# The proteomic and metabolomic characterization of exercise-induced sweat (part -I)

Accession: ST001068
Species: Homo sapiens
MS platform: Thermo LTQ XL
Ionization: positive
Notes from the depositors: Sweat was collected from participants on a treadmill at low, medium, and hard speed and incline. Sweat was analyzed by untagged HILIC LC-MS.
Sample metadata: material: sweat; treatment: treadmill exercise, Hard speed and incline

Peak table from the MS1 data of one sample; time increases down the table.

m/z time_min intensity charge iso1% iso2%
64.020 5.09 1.1e5 - - -
65.013 5.13 9.6e4 - - -
124.087 5.19 1.2e5 - - -
115.086 5.22 8.5e4 - - -
64.019 5.23 1.1e5 - - -
115.086 5.24 9.4e4 - - -
116.070 5.25 1.1e5 - - -
125.075 5.27 1.1e5 - - -
124.087 5.34 1.1e5 - - -
115.086 5.38 9.6e4 - - -
120.066 5.50 9.4e4 - - -
72.081 5.55 9.0e4 - - -
90.091 5.56 7.5e4 - - -
81.987 5.62 1.1e5 - - -
94.062 5.62 1.0e5 - - -
158.964 5.67 1.1e5 - - -
195.123 5.68 9.8e4 - - -
81.988 5.71 1.1e5 - - -
90.091 5.74 9.5e4 - - -
81.988 5.75 1.2e5 - - -
81.988 5.80 1.1e5 - - -
72.081 5.81 1.1e5 - - -
195.121 5.81 1.2e5 - - -
73.076 5.84 8.4e4 - - -
139.118 5.86 1.0e5 - - -
90.091 5.87 1.1e5 - - -
124.087 5.87 9.3e4 - - -
72.081 5.88 9.0e4 - - -
65.019 6.08 1.1e5 - - -
76.039 6.12 9.9e4 - - -
65.019 6.17 8.5e4 - - -
83.060 6.26 9.7e4 - - -
90.091 6.30 9.2e4 - - -
90.091 6.39 1.0e5 - - -
73.076 6.43 1.0e5 - - -
124.087 6.63 1.2e5 - - -
139.119 6.69 1.2e5 - - -
90.091 6.85 1.1e5 - - -
72.080 6.85 1.1e5 - - -
73.076 6.91 1.1e5 - - -
90.091 6.95 1.1e5 - - -
73.076 7.01 1.1e5 - - -
139.119 7.10 1.1e5 - - -
83.060 7.22 1.1e5 - - -
251.040 7.23 1.1e5 - - -
86.096 7.31 1.1e5 - - -
116.070 7.34 1.2e5 - - -
86.096 7.51 1.1e5 - - -
72.081 7.57 1.0e5 - - -
139.119 7.76 1.1e5 - - -
124.086 8.03 1.1e5 - - -
72.081 8.24 1.2e5 - - -
116.070 8.41 1.1e5 - - -
72.080 8.45 9.1e4 - - -
116.070 9.06 1.2e5 - - -
90.091 9.18 9.8e4 - - -
116.070 9.19 1.1e5 - - -
72.081 9.62 1.2e5 - - -
124.087 9.74 1.2e5 - - -
195.123 10.47 1.1e5 - - -
73.076 10.54 1.2e5 - - -
75.100 10.74 1.1e5 - - -
75.100 12.35 1.1e5 - - -
105.042 12.77 1.1e5 - - -
73.076 12.91 1.1e5 - - -
124.087 13.12 1.1e5 - - -
105.042 13.14 1.1e5 - - -
73.076 13.34 1.1e5 - - -
79.990 13.44 1.1e5 - - -
90.055 13.47 1.1e5 - - -
116.070 13.51 1.1e5 - - -
118.086 13.56 9.7e4 - - -
70.065 13.61 8.7e4 - - -
87.092 13.67 1.1e5 - - -
87.091 13.78 1.1e5 - - -
86.096 13.82 1.0e5 - - -
87.091 13.83 1.1e5 - - -
90.055 13.84 1.0e5 - - -
86.096 13.91 9.3e4 - - -
73.076 13.93 1.1e5 - - -
105.042 14.01 1.2e5 - - -
75.100 14.01 1.1e5 - - -
195.122 14.05 1.1e5 - - -
86.097 14.05 8.0e4 - - -
87.092 14.06 9.8e4 - - -
83.060 14.08 1.1e5 - - -
217.104 14.14 9.9e4 - - -
195.122 14.21 1.1e5 - - -
83.060 14.22 8.4e4 - - -
73.076 14.25 8.8e4 - - -
217.103 14.28 9.6e4 - - -
116.070 14.28 8.7e4 - - -
75.100 14.32 9.3e4 - - -
195.122 14.35 1.2e5 - - -
83.060 14.36 8.2e4 - - -
83.060 14.41 9.4e4 - - -
86.096 14.47 1.2e5 - - -
195.123 14.52 1.1e5 - - -
75.100 14.54 1.1e5 - - -
75.100 14.59 1.0e5 - - -
